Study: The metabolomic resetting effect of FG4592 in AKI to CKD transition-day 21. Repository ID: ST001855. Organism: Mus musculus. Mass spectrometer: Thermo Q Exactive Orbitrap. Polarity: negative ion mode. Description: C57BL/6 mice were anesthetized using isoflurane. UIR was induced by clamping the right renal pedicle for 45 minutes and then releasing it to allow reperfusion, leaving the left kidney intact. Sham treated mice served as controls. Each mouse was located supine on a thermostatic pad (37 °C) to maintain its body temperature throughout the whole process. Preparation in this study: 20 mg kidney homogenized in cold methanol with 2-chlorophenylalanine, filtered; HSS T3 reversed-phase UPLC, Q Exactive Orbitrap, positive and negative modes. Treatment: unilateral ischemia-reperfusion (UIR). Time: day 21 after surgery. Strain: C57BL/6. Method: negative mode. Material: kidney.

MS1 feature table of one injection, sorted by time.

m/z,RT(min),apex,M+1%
362.077,10.56,3.2e4,-
175.060,10.56,2.7e4,-
274.881,10.56,2.6e4,-
125.899,10.57,5.1e4,-
495.224,10.57,4.9e4,-
112.003,10.57,4.5e4,-
118.931,10.57,2.6e4,-
150.000,10.58,3.4e5,-
135.893,10.59,5.3e5,-
125.927,10.59,1.8e5,-
360.186,10.59,5.8e4,-
269.088,10.59,3.3e4,-
181.061,10.59,3.1e4,-
202.071,10.59,3.0e4,-
211.133,10.59,2.7e4,-
134.023,10.59,2.5e4,-
294.063,10.60,5.8e5,10
124.039,10.60,3.7e5,-
129.018,10.60,2.1e5,-
213.879,10.60,5.3e4,-
112.039,10.60,4.3e4,-
327.966,10.60,3.6e4,-
173.828,10.60,3.2e4,-
585.313,10.60,3.0e4,-
430.977,10.60,2.7e4,-
309.011,10.62,3.2e5,-
419.179,10.62,2.6e5,-
169.833,10.62,2.5e5,-
239.096,10.62,2.4e5,-
199.804,10.62,2.4e5,-
167.836,10.62,2.1e5,-
216.853,10.62,1.7e5,-
267.044,10.62,1.6e5,-
171.831,10.62,1.2e5,-
96.958,10.62,1.2e5,-
383.211,10.62,8.7e4,-
294.831,10.62,7.0e4,-
162.076,10.62,4.4e4,-
238.913,10.62,4.1e4,-
461.028,10.62,3.6e4,-
